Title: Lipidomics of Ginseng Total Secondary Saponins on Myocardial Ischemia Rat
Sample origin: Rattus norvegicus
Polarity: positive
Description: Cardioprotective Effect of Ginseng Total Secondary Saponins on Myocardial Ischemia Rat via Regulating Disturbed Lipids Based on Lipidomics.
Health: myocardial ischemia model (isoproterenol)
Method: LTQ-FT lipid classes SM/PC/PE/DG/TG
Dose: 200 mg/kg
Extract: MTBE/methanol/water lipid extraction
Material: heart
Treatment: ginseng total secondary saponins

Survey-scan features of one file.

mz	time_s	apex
696.537	878	1.6e4
885.673	879	9.2e4
908.748	879	5.2e4
880.716	880	1.3e6
863.690	880	9.4e4
880.789	882	1.1e4
758.568	883	4.4e4
894.754	883	2.5e4
810.627	883	2.0e4
810.600	885	1.2e5
806.568	885	2.5e4
782.569	886	6.8e4
788.617	886	2.4e4
895.757	886	2.4e4
920.769	887	9.5e4
786.600	887	7.5e4
792.706	888	3.1e4
844.738	890	1.5e5
946.784	890	6.7e4
766.690	890	1.5e4
870.754	890	2.9e5
818.722	890	8.6e4
599.503	890	2.3e4
896.769	891	4.2e5
760.584	891	2.7e4
806.568	893	2.3e4
784.585	897	2.4e4
949.803	899	2.7e4
905.677	899	1.1e4
792.552	901	1.1e4
787.603	901	3.4e4
759.571	902	1.8e4
787.668	902	8.0e3
922.785	907	1.4e5
898.775	907	3.6e4
808.584	908	1.4e4
943.714	913	1.1e4
948.801	914	6.0e4
820.738	915	1.7e5
794.723	915	3.7e4
701.492	915	1.8e4
872.816	915	9.4e3
851.710	916	3.5e4
768.552	916	1.6e4
846.754	917	4.0e5
867.683	917	3.0e4
872.769	918	8.7e5
795.725	918	2.0e4
898.785	919	6.9e5
877.725	919	5.7e4
903.740	919	3.8e4
436.385	919	2.2e4
893.698	920	4.4e4
919.714	921	4.3e4
760.584	924	1.8e4
810.624	925	1.2e4
950.817	928	6.5e4
906.258	928	2.7e4
701.493	928	1.8e4
783.571	928	1.7e4
815.580	928	1.6e4
759.571	928	1.0e4
792.553	929	1.2e4
860.769	932	3.8e4
929.756	932	1.4e4
886.785	934	2.7e4
924.801	935	1.1e5
945.730	935	1.2e4
768.553	938	1.1e4
806.567	940	7.1e3
853.725	945	4.8e4
869.699	946	3.9e4
848.769	947	6.5e5
822.754	947	1.4e5
796.738	947	3.1e4
874.785	948	9.7e5
879.740	948	6.6e4
900.762	948	1.8e4
437.393	949	3.0e4
900.800	950	5.8e5
895.714	950	6.3e4
874.726	950	1.5e4
905.756	951	4.4e4
922.733	951	2.6e4
851.778	951	2.0e4
901.766	951	1.7e4
450.400	952	9.8e3
921.730	955	3.8e4
906.759	955	2.9e4
870.703	955	7.3e3
811.603	958	2.0e4
952.832	959	2.5e4
782.569	959	2.4e4
953.836	960	2.5e4
810.753	963	2.4e4
862.785	964	3.9e4
760.585	965	1.1e4
947.746	967	1.4e4
931.772	967	9.3e3
888.801	968	3.5e4
863.789	968	2.4e4
812.654	968	1.6e4
836.769	969	2.7e4
403.232	969	1.4e4
914.816	969	1.1e4
926.816	970	5.7e4
768.553	970	1.2e4
783.572	970	1.0e4
810.600	972	3.7e4
814.577	972	3.4e4
810.625	972	1.3e4
787.603	972	1.1e4
792.553	977	9.6e3
904.838	981	1.0e4
980.278	982	3.0e4
871.715	982	2.9e4
696.538	982	2.3e4
855.741	984	6.3e4
882.760	984	4.8e4
824.770	985	2.0e5
928.832	985	3.8e4
876.800	985	9.4e5
850.785	985	5.6e5
438.400	985	2.6e4
872.718	985	1.9e4
902.816	986	5.6e5
679.511	986	1.0e5
792.595	986	9.8e4
881.756	986	7.4e4
897.730	986	6.2e4
809.622	986	3.7e4
923.746	986	3.6e4
908.776	986	2.9e4
905.679	987	1.6e4
829.725	988	1.8e4
907.771	989	4.5e4
786.600	996	1.6e4
954.848	996	1.5e4
758.569	998	1.1e4
860.805	999	1.1e4
890.816	1002	2.4e4
838.785	1002	1.9e4
792.551	1002	1.1e4
768.553	1002	1.1e4
783.571	1002	9.0e3
864.800	1003	2.0e4
425.215	1003	9.8e3
929.834	1003	8.6e3
787.603	1015	7.9e3
783.572	1019	6.9e3
852.801	1025	1.9e5
883.772	1025	4.3e4
899.746	1025	3.7e4
815.581	1025	2.4e4
403.232	1025	2.2e4
873.730	1025	2.0e4
810.625	1025	1.6e4
812.654	1025	1.6e4
927.661	1025	1.6e4
878.816	1025	3.4e5
904.832	1025	2.8e5
930.848	1025	3.7e4
909.788	1025	3.2e4
925.761	1025	2.9e4
857.756	1026	2.1e4
905.679	1026	1.3e4
926.765	1029	2.4e4
902.816	1029	1.0e4
794.602	1029	8.5e3
792.553	1036	8.9e3
413.266	1038	9.4e3
441.188	1038	9.4e3
758.569	1038	7.4e3
862.821	1042	1.3e4
425.214	1042	1.2e4
813.658	1042	7.8e3
918.848	1046	9.5e3
866.816	1047	1.1e4
1055.298	1047	9.2e3
429.240	1047	6.3e3
786.600	1051	1.6e4
768.553	1053	1.0e4
877.804	1054	6.8e3
905.679	1055	9.0e3
928.664	1055	6.2e3
441.188	1057	8.6e3
429.239	1057	6.4e3
803.543	1058	8.6e3
927.777	1065	8.5e3
813.658	1065	8.4e3
932.863	1066	1.6e4
958.879	1066	9.2e3
911.804	1067	9.6e3
901.761	1067	8.4e3
906.848	1068	6.2e4
885.787	1068	7.4e3
880.832	1069	4.7e4
681.517	1072	6.0e3
787.602	1074	6.1e3
768.553	1078	8.7e3
425.214	1086	1.4e4
590.238	1086	6.5e3
429.240	1088	1.1e4
441.188	1088	9.1e3
928.664	1088	7.6e3
810.625	1105	8.8e3
813.658	1106	6.6e3
794.602	1109	5.9e3
429.240	1112	8.5e3
814.577	1113	5.4e4
425.214	1113	1.6e4
934.879	1113	9.9e3
441.188	1113	9.4e3
811.602	1113	7.7e3
905.679	1114	7.7e3
908.864	1116	9.5e3
590.237	1121	6.1e3
905.679	1144	7.4e3
403.232	1145	1.2e4
702.496	1150	1.4e4
403.232	1151	1.9e4
429.240	1151	9.9e3
786.600	1151	7.4e3
681.518	1151	6.5e3
794.601	1159	6.7e3
413.266	1200	1.1e4
810.624	1218	8.7e3
681.518	1222	6.3e3
413.266	1225	1.1e4
590.237	1231	7.6e3
441.188	1232	1.3e4
905.678	1232	6.1e3
413.266	1238	1.0e4
815.491	1238	6.5e3
812.654	1244	7.0e3
413.266	1246	1.2e4
454.293	1289	6.2e3
429.240	1318	1.2e4
403.232	1322	1.2e4
426.218	1336	6.9e3
441.188	1347	1.7e4
429.240	1381	1.2e4
810.625	1381	6.9e3
